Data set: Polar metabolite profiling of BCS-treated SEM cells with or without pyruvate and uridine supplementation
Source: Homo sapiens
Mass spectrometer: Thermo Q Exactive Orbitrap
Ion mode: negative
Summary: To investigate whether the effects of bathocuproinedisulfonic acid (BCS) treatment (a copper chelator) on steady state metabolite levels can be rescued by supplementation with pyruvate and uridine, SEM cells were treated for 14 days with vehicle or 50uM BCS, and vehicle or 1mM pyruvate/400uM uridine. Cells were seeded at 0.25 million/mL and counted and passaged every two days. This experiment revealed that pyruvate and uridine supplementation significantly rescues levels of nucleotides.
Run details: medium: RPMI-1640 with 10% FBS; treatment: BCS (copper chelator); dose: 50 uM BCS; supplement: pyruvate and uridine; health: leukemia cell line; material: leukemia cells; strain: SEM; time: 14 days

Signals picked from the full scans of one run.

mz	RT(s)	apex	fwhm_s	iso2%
275.979	365	1.5e6	3	-
173.009	366	1.1e7	25	-
233.030	368	5.9e6	33	-
537.008	369	2.1e6	28	8
409.043	369	1.9e6	24	4
145.014	369	1.9e6	6	-
555.021	372	3.9e6	39	-
362.993	374	3.3e7	55	-
245.015	374	3.0e6	54	-
275.013	377	3.0e7	64	-
363.996	377	5.2e6	55	-
351.012	379	3.7e6	69	-
276.016	381	4.0e6	55	-
726.996	383	7.0e6	39	14
337.012	384	1.6e6	73	-
257.981	385	2.0e7	3	12
790.942	385	5.8e6	6	23
138.986	385	2.8e6	6	-
229.986	385	1.7e6	3	-
99.009	388	2.1e6	9	-
335.017	390	1.9e7	101	-
336.020	393	2.6e6	100	-
99.009	396	1.6e6	9	-
790.942	405	1.6e6	6	26
394.965	418	4.8e7	3	10
306.985	418	4.2e6	3	8
257.981	419	4.6e6	3	14
790.942	419	1.6e6	6	23
142.999	422	1.8e6	35	-
394.965	426	1.2e8	3	9
128.035	426	2.3e7	10	1
257.981	426	1.7e7	3	12
306.985	426	1.0e7	3	9
152.989	426	2.7e6	6	4
165.996	426	2.3e6	9	-
138.986	426	2.1e6	4	-
364.991	428	1.2e8	9	9
321.001	428	3.0e6	9	7
146.046	428	2.3e6	9	-
172.025	428	2.1e6	9	-
122.085	429	1.6e6	7	-
394.965	431	2.5e7	3	9
274.000	431	7.0e6	7	11
257.981	431	2.9e6	3	14
306.985	431	2.2e6	3	-
230.010	431	1.9e6	9	11
123.999	431	1.5e6	6	-
391.033	432	8.8e6	9	3
390.036	432	2.3e6	9	-
99.009	432	1.6e6	36	-
383.047	433	7.1e6	7	3
333.019	433	6.7e6	10	-
191.020	434	3.1e7	12	1
129.019	434	2.1e7	13	1
289.029	434	2.8e6	10	6
394.965	435	4.4e7	3	10
257.981	435	6.4e6	3	16
306.985	435	4.3e6	3	8
242.028	435	1.9e6	8	6
181.992	437	2.4e6	27	5
394.965	440	2.4e7	3	9
114.056	440	5.1e6	15	-
257.981	440	4.8e6	3	13
306.985	440	2.2e6	3	-
261.061	441	4.1e6	18	2
167.005	441	3.4e6	42	-
105.019	447	2.2e6	15	-
180.067	450	1.5e6	14	-
394.965	452	4.2e7	3	8
257.981	452	7.1e6	3	15
306.985	452	4.5e6	3	9
190.094	452	2.8e6	12	-
219.175	456	2.6e6	60	-
91.022	458	2.0e6	54	-
257.981	459	2.7e6	3	11
94.981	467	3.2e6	51	-
394.965	468	2.5e7	3	10
257.981	468	3.3e6	5	15
306.985	468	2.5e6	5	9
130.014	476	3.4e6	26	-
135.030	478	2.5e6	20	-
363.038	479	2.9e6	16	-
99.009	484	2.7e6	15	-
381.048	484	1.8e6	16	-
335.043	485	2.4e7	9	2
334.047	485	6.2e6	9	-
355.052	488	4.6e6	14	-
337.058	488	4.8e6	9	-
163.025	490	6.6e7	12	1
103.004	490	1.6e7	12	1
165.040	491	2.0e7	9	1
135.030	493	8.1e7	9	1
279.053	493	3.1e7	6	2
307.048	493	2.4e7	9	2
278.057	493	7.6e6	6	-
306.052	493	5.9e6	9	-
309.063	493	5.3e6	6	2
96.970	493	4.1e6	7	-
327.057	493	4.0e6	9	2
173.009	494	9.0e6	30	-
245.043	494	5.0e6	7	2
99.009	494	4.7e6	10	-
316.991	495	1.7e6	10	-
226.996	496	3.8e7	14	33
142.999	496	8.9e6	24	2
208.986	496	5.9e6	25	-
320.998	496	5.2e6	10	7
226.012	496	2.0e6	29	-
210.983	496	1.9e6	27	-
394.965	497	1.8e8	3	8
306.985	497	1.8e7	3	8
257.981	497	1.2e7	3	-
175.025	497	8.4e6	6	-
364.991	497	5.7e6	3	-
152.989	497	3.2e6	6	-
259.984	497	2.6e6	3	-
169.992	497	1.7e6	6	-
99.009	499	4.3e6	14	-
145.007	499	1.6e6	9	-
88.040	500	1.6e6	12	-
145.014	502	3.1e8	9	1
190.036	502	1.1e7	13	1
115.004	502	8.4e6	9	-
180.991	502	3.2e6	9	-
214.996	502	2.4e6	10	-
71.014	502	1.9e6	7	-
161.009	502	1.8e6	10	-
98.967	502	1.6e6	21	-
96.970	503	4.6e6	15	-
174.041	503	4.1e6	17	-
391.033	503	3.6e6	9	3
291.036	503	3.0e6	6	4
337.041	503	2.4e6	8	-
383.047	503	1.9e6	9	-
88.004	503	1.5e6	10	-
394.966	510	3.8e7	3	11
306.986	510	3.7e6	3	8
257.981	510	3.7e6	3	17
364.991	510	1.8e6	3	9
91.022	512	2.3e6	33	-
139.985	512	1.8e6	12	-
89.024	520	1.7e6	27	-
195.051	521	2.6e6	11	-
165.040	523	2.4e7	12	1
339.074	524	7.2e6	6	2
365.054	524	3.6e6	12	-
383.064	524	1.7e6	11	-
338.078	524	1.7e6	6	-
168.012	526	6.8e6	13	5
130.051	526	2.4e6	10	-
331.072	527	3.6e6	69	-
394.965	527	1.6e7	3	8
306.985	527	1.6e6	3	8
257.981	527	1.5e6	3	17
94.981	532	3.8e6	33	-
88.040	532	1.8e6	7	-
191.020	533	1.9e7	15	-
101.024	533	2.1e6	38	-
367.052	534	9.5e6	9	3
375.038	535	5.4e6	4	4
393.048	535	2.1e6	4	2
391.032	535	1.6e6	11	-
189.004	535	1.6e6	13	-
87.009	536	1.3e7	6	-
359.043	538	2.6e7	34	-
86.000	538	1.6e6	6	-
300.039	539	6.7e6	10	-
124.007	539	1.5e7	12	-
174.017	539	7.0e6	29	-
175.016	541	2.5e7	12	-
175.085	541	9.0e6	9	-
175.011	541	3.9e6	16	-
71.014	541	3.5e6	9	-
394.965	542	3.0e7	3	7
257.981	542	5.6e6	4	-
306.985	542	1.7e6	4	-
353.061	544	3.4e6	24	-
142.999	544	1.9e6	31	-
175.025	545	3.3e9	27	1
127.004	545	7.0e6	29	-
406.008	545	2.3e6	19	-
115.003	546	8.3e7	27	-
86.000	546	2.4e6	12	-
175.037	548	5.1e6	19	-
175.031	549	2.0e7	24	-
175.035	549	8.8e6	27	-
71.014	549	3.5e6	10	-
85.029	549	2.3e6	34	-
375.002	549	2.2e6	25	-
394.965	551	2.3e7	4	10
306.985	551	2.0e6	4	10
351.057	551	9.1e7	25	-
87.009	551	1.9e7	24	-
174.963	551	1.2e7	15	-
113.024	551	5.7e6	28	-
174.959	551	3.3e6	15	-
178.032	551	2.9e6	25	-
112.988	551	1.9e6	49	-
257.981	551	1.7e6	6	14
175.017	552	2.6e7	12	-
145.062	552	1.7e6	12	-
175.002	555	3.2e6	13	-
175.051	555	2.1e6	7	-
838.140	557	1.6e6	12	-
175.018	558	1.7e7	13	-
175.088	560	7.0e6	6	-
358.046	560	6.6e6	34	-
373.039	560	5.5e6	30	-
394.965	563	4.4e7	3	8
257.981	563	4.5e6	3	-
306.985	563	3.2e6	6	-
364.991	563	1.6e6	5	-
111.009	564	3.3e6	37	-
99.009	564	2.4e6	15	-
406.009	565	4.3e6	7	6
135.030	566	5.1e6	43	-
385.062	566	3.8e6	24	-
229.976	566	2.4e6	6	1
573.031	566	1.7e6	9	8
375.038	567	3.8e6	15	-
393.048	567	2.3e6	13	-
394.965	571	1.0e8	3	10
257.981	571	1.0e7	3	-
306.985	571	9.7e6	3	8
364.991	571	4.2e6	3	9
570.998	571	2.7e6	3	-
259.986	571	1.7e6	3	-
94.980	572	3.0e6	25	-
99.009	575	1.9e6	6	-
146.046	576	4.4e7	10	1
128.035	576	5.7e6	10	-
147.049	576	2.5e6	10	-
152.060	578	1.6e6	10	-
277.943	579	1.7e6	12	-
174.041	584	1.1e7	10	1
96.969	587	3.5e6	13	-
182.059	587	2.8e6	13	-
132.030	587	1.8e6	10	-
244.059	587	1.7e6	11	-
115.004	588	2.4e6	12	-
91.022	588	2.3e6	28	-
75.009	592	1.7e6	24	-
503.054	594	2.1e7	10	8
304.061	594	7.0e6	10	4
506.058	594	4.2e6	10	8
99.009	594	1.7e6	18	-
111.009	595	2.6e6	22	-
171.006	597	3.2e6	10	-
192.023	603	1.9e6	24	-
401.057	604	3.8e6	18	-
209.030	604	9.4e6	22	2
135.030	604	3.2e6	28	-
419.068	604	2.8e6	16	4
101.024	604	2.1e6	18	-
147.030	606	4.6e7	13	1
191.020	606	2.9e7	24	-
87.009	606	6.9e6	6	-
111.009	606	3.6e6	21	-
165.041	606	3.2e6	32	-
91.022	606	2.3e6	6	-
129.019	607	2.4e7	18	1
117.019	607	8.1e6	12	-
426.022	607	3.8e6	12	5
99.009	607	2.8e6	21	-
85.029	607	1.7e6	22	-
383.047	609	2.4e6	21	-
365.054	609	3.0e6	9	-
347.043	609	2.1e6	9	2
394.966	610	4.3e7	3	10
409.043	610	8.7e6	16	4
427.054	610	7.6e6	12	-
257.981	610	4.5e6	3	-
306.985	610	3.8e6	3	-
391.033	610	3.2e6	16	3
408.047	610	2.2e6	18	-
503.054	610	2.0e6	3	-
364.991	610	2.0e6	3	8
426.057	610	1.9e6	13	-
606.074	612	8.5e6	11	5
91.022	613	2.6e6	73	-
94.980	616	3.7e6	183	-
145.014	621	7.4e6	12	1
163.025	621	3.6e6	14	-
207.015	621	2.9e6	14	-
75.009	621	2.9e6	15	-
175.025	627	7.7e7	6	1
394.965	627	6.0e7	3	9
257.981	627	8.7e6	3	12
306.985	627	5.4e6	3	8
364.991	627	3.1e6	3	-
391.032	627	2.1e6	3	-
152.989	627	2.1e6	6	-
115.004	627	2.0e6	6	-
173.009	635	2.0e6	15	-
111.009	635	1.6e6	24	-
394.965	638	4.7e6	3	-
179.056	639	1.5e7	12	1
133.014	642	3.6e7	11	1
115.004	642	3.8e6	11	-
437.019	655	1.6e6	9	-
423.022	656	4.6e7	14	4
207.015	656	1.7e7	14	2
422.026	656	1.2e7	13	-
135.030	658	7.3e7	17	1
505.988	663	7.5e6	14	3
565.049	663	4.0e6	10	5
527.957	663	2.0e6	15	16
132.030	673	2.0e6	11	-
175.036	673	2.0e6	11	3
88.988	699	2.5e6	6	-
91.022	701	2.5e6	23	-
165.040	702	6.5e6	14	1
209.030	702	3.2e6	14	2
88.988	707	1.3e7	11	1
91.022	717	2.7e6	25	-
96.960	719	1.7e6	11	-
154.014	724	4.8e6	12	-
482.961	724	3.9e6	14	-
191.020	728	1.2e7	12	1
91.022	731	2.0e6	18	-
108.004	736	2.0e6	8	-
213.981	737	5.8e6	17	3
197.986	739	4.1e8	15	4
123.999	739	1.0e7	17	6
152.989	739	5.2e6	15	10
151.994	739	2.3e6	17	-
122.991	739	1.9e6	15	30
110.991	739	1.5e6	15	-
153.997	740	7.8e7	17	4
106.996	740	6.4e6	15	7
197.977	740	2.8e6	14	-
197.979	742	2.6e6	17	-
129.019	742	1.5e6	18	-
169.992	747	1.7e6	28	-
129.019	748	2.3e6	14	-
173.009	748	2.2e6	14	-
91.022	756	2.4e6	8	-
216.015	770	2.9e6	20	-
91.022	770	1.9e6	15	-
91.022	785	1.9e6	16	-
91.022	808	1.9e6	9	-
91.022	816	2.0e6	11	-
320.062	819	4.9e6	9	2
302.052	819	2.5e6	9	2
94.981	819	2.2e6	87	-
91.022	844	1.9e6	12	-
173.104	847	2.2e6	20	-
91.022	870	1.8e6	12	-
91.022	878	2.0e6	9	-
91.022	886	2.0e6	8	-
91.022	901	1.9e6	6	-
91.022	912	1.9e6	8	-
410.960	918	1.1e7	17	7
91.022	920	1.9e6	6	-
91.022	943	2.4e6	22	-
91.022	971	1.8e6	12	-
91.022	987	1.9e6	12	-
94.981	992	2.0e6	28	-
91.022	1006	1.9e6	17	-
91.022	1017	2.0e6	9	-
94.981	1024	1.9e6	9	-
94.980	1066	2.4e6	61	-
100.985	1068	8.5e6	9	-
162.960	1074	6.0e7	32	-
652.791	1075	2.2e6	22	10
122.967	1075	3.4e7	34	-
367.882	1075	1.5e7	21	-
166.957	1075	1.2e7	32	-
100.985	1075	1.1e7	26	-
546.824	1075	8.4e6	22	-
665.780	1075	4.0e6	19	-
738.759	1075	3.6e6	21	-
559.815	1075	3.5e6	20	-
140.978	1075	2.4e6	34	-
310.935	1075	2.3e6	26	-
184.968	1075	2.0e6	34	-
416.899	1075	1.8e6	25	-
401.370	1075	1.6e6	20	-
897.708	1075	1.6e6	19	-
368.384	1075	1.5e6	19	-
400.868	1076	5.2e7	23	2
334.896	1076	4.5e7	25	2
294.904	1076	4.5e7	26	-
440.860	1076	2.3e7	25	3
506.832	1076	1.6e7	23	-
612.799	1076	1.5e7	22	3
268.924	1076	1.3e7	26	-
632.795	1076	3.7e6	19	-
579.811	1076	1.5e6	20	-
228.932	1077	7.2e7	29	1
188.939	1077	3.8e7	32	-
347.886	1077	1.8e7	21	-
206.950	1077	2.4e6	31	-
312.914	1077	2.0e6	28	-
145.983	1077	1.8e6	32	-
758.758	1077	1.5e6	23	-
824.729	1078	1.1e7	21	5
718.764	1078	7.6e6	21	-
930.693	1078	5.5e6	21	-
771.748	1078	3.6e6	19	-
